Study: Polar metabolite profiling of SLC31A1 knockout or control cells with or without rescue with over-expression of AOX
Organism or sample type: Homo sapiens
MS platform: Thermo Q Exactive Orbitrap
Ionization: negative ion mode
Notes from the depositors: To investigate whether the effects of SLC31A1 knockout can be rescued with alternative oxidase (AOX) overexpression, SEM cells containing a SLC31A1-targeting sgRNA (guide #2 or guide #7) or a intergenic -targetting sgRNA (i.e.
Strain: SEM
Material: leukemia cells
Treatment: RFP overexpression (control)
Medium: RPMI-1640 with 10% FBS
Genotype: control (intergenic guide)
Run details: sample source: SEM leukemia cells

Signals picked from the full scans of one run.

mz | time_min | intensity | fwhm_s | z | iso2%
315.034 | 8.19 | 1.7e5 | 8 | - | -
254.060 | 8.19 | 9.5e4 | 5 | - | -
251.041 | 8.19 | 9.3e4 | 5 | - | -
433.062 | 8.19 | 8.3e4 | 18 | 1 | -
664.121 | 8.19 | 8.1e4 | 10 | - | -
145.062 | 8.21 | 9.5e5 | 25 | - | -
253.057 | 8.21 | 3.7e5 | 9 | - | -
144.996 | 8.21 | 3.2e5 | 8 | - | -
267.073 | 8.21 | 2.3e5 | 17 | - | -
319.068 | 8.21 | 2.2e5 | 8 | - | -
325.042 | 8.21 | 1.5e5 | 9 | - | -
302.052 | 8.21 | 1.4e5 | 6 | - | -
309.083 | 8.21 | 1.4e5 | 5 | - | -
227.202 | 8.21 | 1.3e5 | 5 | - | -
361.042 | 8.21 | 1.2e5 | 12 | - | -
293.176 | 8.21 | 9.3e4 | 6 | - | -
333.064 | 8.21 | 9.3e4 | 12 | - | -
233.056 | 8.21 | 9.1e4 | 5 | - | -
404.045 | 8.21 | 9.0e4 | 5 | - | -
387.058 | 8.21 | 8.4e4 | 5 | - | -
231.014 | 8.21 | 8.4e4 | 3 | - | -
139.985 | 8.24 | 1.1e6 | 14 | - | -
155.000 | 8.24 | 1.1e6 | 43 | - | -
201.041 | 8.24 | 5.7e5 | 37 | - | -
163.032 | 8.24 | 3.7e5 | 8 | - | -
232.055 | 8.24 | 3.1e5 | 15 | - | -
349.040 | 8.24 | 2.6e5 | 12 | - | -
144.964 | 8.24 | 2.2e5 | 8 | - | -
311.052 | 8.24 | 2.1e5 | 15 | - | -
162.970 | 8.24 | 1.9e5 | 18 | - | -
563.950 | 8.24 | 1.9e5 | 17 | - | -
369.013 | 8.24 | 1.5e5 | 14 | - | -
247.995 | 8.24 | 1.4e5 | 5 | - | -
163.080 | 8.24 | 1.3e5 | 12 | - | -
273.062 | 8.24 | 1.1e5 | 5 | - | -
293.088 | 8.24 | 1.0e5 | 5 | - | -
318.065 | 8.24 | 7.5e4 | 5 | - | -
305.052 | 8.26 | 9.8e5 | 17 | - | -
151.004 | 8.26 | 4.3e5 | 14 | - | -
134.988 | 8.26 | 3.9e5 | 6 | - | -
145.029 | 8.26 | 2.6e5 | 8 | - | -
233.031 | 8.26 | 2.4e5 | 11 | - | -
136.040 | 8.26 | 2.1e5 | 11 | - | -
320.063 | 8.26 | 2.0e5 | 35 | - | -
158.994 | 8.26 | 1.8e5 | 11 | - | -
291.053 | 8.26 | 1.7e5 | 6 | - | -
116.983 | 8.26 | 1.7e5 | 8 | - | -
365.074 | 8.26 | 1.4e5 | 11 | - | -
487.096 | 8.26 | 1.1e5 | 17 | - | -
375.076 | 8.26 | 9.7e4 | 14 | - | -
281.471 | 8.26 | 9.6e4 | 5 | - | -
329.073 | 8.26 | 7.7e4 | 5 | - | -
358.017 | 8.26 | 7.5e4 | 5 | - | -
169.014 | 8.29 | 1.1e6 | 15 | - | -
135.025 | 8.29 | 7.2e5 | 8 | - | -
133.014 | 8.29 | 2.8e5 | 37 | - | -
179.020 | 8.29 | 2.8e5 | 14 | - | -
363.094 | 8.29 | 2.2e5 | 27 | - | -
381.049 | 8.29 | 2.1e5 | 15 | - | -
123.009 | 8.29 | 2.1e5 | 11 | - | -
185.010 | 8.29 | 1.8e5 | 6 | - | -
111.020 | 8.29 | 1.7e5 | 9 | - | -
330.062 | 8.29 | 1.6e5 | 5 | - | -
276.073 | 8.29 | 1.3e5 | 8 | - | -
115.040 | 8.29 | 1.2e5 | 11 | - | -
366.075 | 8.29 | 1.2e5 | 15 | - | -
417.068 | 8.29 | 1.2e5 | 9 | - | -
378.075 | 8.29 | 8.9e4 | 8 | - | -
327.058 | 8.31 | 5.1e5 | 11 | - | -
353.054 | 8.31 | 4.2e5 | 28 | - | -
324.066 | 8.31 | 3.6e5 | 11 | 1 | -
264.073 | 8.31 | 2.6e5 | 21 | - | -
141.019 | 8.31 | 2.2e5 | 25 | - | -
159.030 | 8.31 | 2.2e5 | 22 | - | -
162.041 | 8.31 | 2.0e5 | 21 | - | -
189.041 | 8.31 | 2.0e5 | 23 | - | -
207.051 | 8.31 | 2.0e5 | 12 | - | -
187.024 | 8.31 | 1.8e5 | 24 | - | -
183.030 | 8.31 | 1.6e5 | 12 | - | -
108.004 | 8.31 | 1.6e5 | 15 | - | -
237.125 | 8.31 | 1.5e5 | 5 | - | -
467.084 | 8.31 | 1.3e5 | 17 | - | -
418.996 | 8.31 | 1.2e5 | 5 | - | -
96.977 | 8.31 | 1.2e5 | 6 | - | -
305.033 | 8.31 | 1.1e5 | 8 | - | -
290.088 | 8.31 | 1.1e5 | 9 | - | -
459.100 | 8.31 | 1.0e5 | 9 | - | -
192.989 | 8.31 | 9.9e4 | 8 | - | -
607.940 | 8.31 | 9.9e4 | 15 | - | -
333.028 | 8.31 | 9.1e4 | 5 | - | -
242.177 | 8.31 | 8.9e4 | 5 | - | -
407.064 | 8.31 | 8.8e4 | 5 | - | -
247.026 | 8.31 | 8.4e4 | 5 | - | -
363.075 | 8.31 | 8.0e4 | 5 | - | -
231.015 | 8.31 | 7.9e4 | 5 | - | -
561.971 | 8.31 | 7.9e4 | 11 | - | -
331.068 | 8.34 | 8.0e5 | 23 | - | -
165.020 | 8.34 | 4.2e5 | 37 | - | -
201.052 | 8.34 | 4.0e5 | 14 | - | -
135.071 | 8.34 | 3.6e5 | 12 | - | -
229.036 | 8.34 | 2.0e5 | 15 | - | -
351.075 | 8.34 | 1.8e5 | 9 | - | -
172.025 | 8.34 | 1.6e5 | 24 | - | -
164.989 | 8.34 | 1.6e5 | 11 | - | -
215.020 | 8.34 | 1.3e5 | 6 | - | -
393.093 | 8.34 | 1.1e5 | 8 | - | -
421.080 | 8.34 | 1.0e5 | 8 | - | -
251.077 | 8.34 | 9.9e4 | 9 | - | -
372.023 | 8.34 | 9.6e4 | 11 | - | -
393.068 | 8.34 | 9.6e4 | 8 | - | -
230.987 | 8.34 | 8.4e4 | 5 | - | -
71.014 | 8.36 | 1.6e6 | 5 | - | -
237.062 | 8.36 | 9.4e5 | 27 | 1 | -
392.092 | 8.36 | 3.2e5 | 15 | - | -
155.035 | 8.36 | 2.8e5 | 25 | - | -
319.031 | 8.36 | 1.3e5 | 25 | - | -
411.099 | 8.36 | 1.3e5 | 28 | - | -
367.089 | 8.36 | 1.2e5 | 11 | - | -
239.004 | 8.36 | 1.1e5 | 15 | - | -
303.466 | 8.36 | 9.7e4 | 9 | - | -
469.084 | 8.36 | 9.3e4 | 25 | - | -
279.072 | 8.39 | 2.0e5 | 25 | - | -
137.025 | 8.39 | 2.0e5 | 19 | - | -
125.007 | 8.39 | 1.3e5 | 8 | - | -
144.968 | 8.41 | 7.0e5 | 12 | - | -
371.020 | 8.41 | 4.7e5 | 18 | - | -
125.024 | 8.41 | 4.5e5 | 30 | - | -
145.025 | 8.41 | 3.4e5 | 7 | - | -
72.993 | 8.41 | 2.5e5 | 15 | - | -
73.029 | 8.41 | 2.0e5 | 8 | - | -
145.000 | 8.41 | 2.0e5 | 12 | - | -
161.036 | 8.41 | 1.8e5 | 16 | - | -
199.991 | 8.41 | 1.7e5 | 9 | - | -
216.994 | 8.41 | 1.2e5 | 8 | - | -
88.012 | 8.41 | 1.1e5 | 10 | - | -
402.015 | 8.41 | 1.0e5 | 12 | - | -
96.009 | 8.41 | 1.0e5 | 14 | - | -
370.089 | 8.41 | 8.8e4 | 4 | - | -
353.091 | 8.41 | 7.7e4 | 7 | - | -
368.090 | 8.43 | 9.1e4 | 16 | - | -
168.013 | 8.44 | 9.0e5 | 12 | - | -
165.097 | 8.44 | 4.3e5 | 15 | - | -
255.992 | 8.44 | 2.4e5 | 9 | - | -
269.015 | 8.44 | 1.8e5 | 13 | - | -
593.101 | 8.44 | 1.4e5 | 19 | - | -
317.051 | 8.44 | 1.1e5 | 19 | - | -
469.101 | 8.44 | 8.4e4 | 6 | - | -
325.067 | 8.44 | 8.2e4 | 4 | - | -
229.959 | 8.44 | 7.8e4 | 6 | - | -
293.069 | 8.46 | 1.7e5 | 7 | - | -
336.063 | 8.46 | 1.4e6 | 15 | - | -
203.020 | 8.46 | 1.4e6 | 12 | - | -
310.067 | 8.46 | 9.8e5 | 9 | - | -
118.051 | 8.46 | 8.4e5 | 13 | - | -
369.085 | 8.46 | 5.4e5 | 6 | - | -
145.022 | 8.46 | 5.2e5 | 19 | - | -
357.068 | 8.46 | 5.0e5 | 13 | - | -
231.063 | 8.46 | 4.6e5 | 10 | - | -
122.025 | 8.46 | 3.5e5 | 34 | - | -
145.005 | 8.46 | 3.4e5 | 7 | - | -
145.032 | 8.46 | 2.9e5 | 6 | - | -
215.056 | 8.46 | 2.3e5 | 21 | - | -
84.009 | 8.46 | 1.9e5 | 12 | - | -
153.031 | 8.46 | 1.7e5 | 18 | - | -
223.000 | 8.46 | 1.5e5 | 12 | - | -
479.085 | 8.46 | 1.3e5 | 6 | - | -
345.067 | 8.46 | 1.1e5 | 13 | - | -
244.023 | 8.46 | 1.1e5 | 4 | - | -
109.041 | 8.46 | 1.1e5 | 7 | - | -
230.987 | 8.46 | 1.0e5 | 6 | - | -
101.005 | 8.46 | 1.0e5 | 7 | - | -
380.091 | 8.46 | 1.0e5 | 28 | - | -
230.067 | 8.46 | 9.1e4 | 7 | - | -
451.092 | 8.46 | 9.0e4 | 10 | - | -
519.101 | 8.46 | 8.9e4 | 13 | - | -
382.067 | 8.46 | 8.6e4 | 3 | - | -
325.024 | 8.46 | 7.9e4 | 6 | - | -
353.072 | 8.49 | 4.2e5 | 10 | - | -
145.024 | 8.49 | 3.1e5 | 13 | - | -
329.073 | 8.49 | 3.1e5 | 10 | - | -
123.061 | 8.49 | 2.2e5 | 15 | - | -
72.993 | 8.49 | 2.0e5 | 6 | - | -
408.060 | 8.49 | 1.2e5 | 19 | - | -
284.041 | 8.49 | 1.2e5 | 4 | - | -
199.025 | 8.49 | 1.1e5 | 6 | - | -
355.034 | 8.49 | 1.0e5 | 13 | - | -
289.057 | 8.49 | 1.0e5 | 19 | - | -
173.046 | 8.49 | 9.8e4 | 9 | - | -
489.088 | 8.49 | 9.4e4 | 18 | - | -
393.068 | 8.49 | 8.8e4 | 4 | - | -
306.053 | 8.51 | 1.0e6 | 3 | - | -
259.985 | 8.51 | 5.1e5 | 6 | - | -
362.041 | 8.51 | 3.9e5 | 6 | - | -
351.038 | 8.51 | 3.8e5 | 5 | - | -
308.053 | 8.51 | 3.6e5 | 4 | - | -
263.089 | 8.51 | 2.7e5 | 6 | - | -
380.067 | 8.51 | 2.6e5 | 4 | - | -
234.062 | 8.51 | 2.6e5 | 30 | - | -
260.993 | 8.51 | 2.6e5 | 6 | - | -
426.938 | 8.51 | 2.5e5 | 6 | - | -
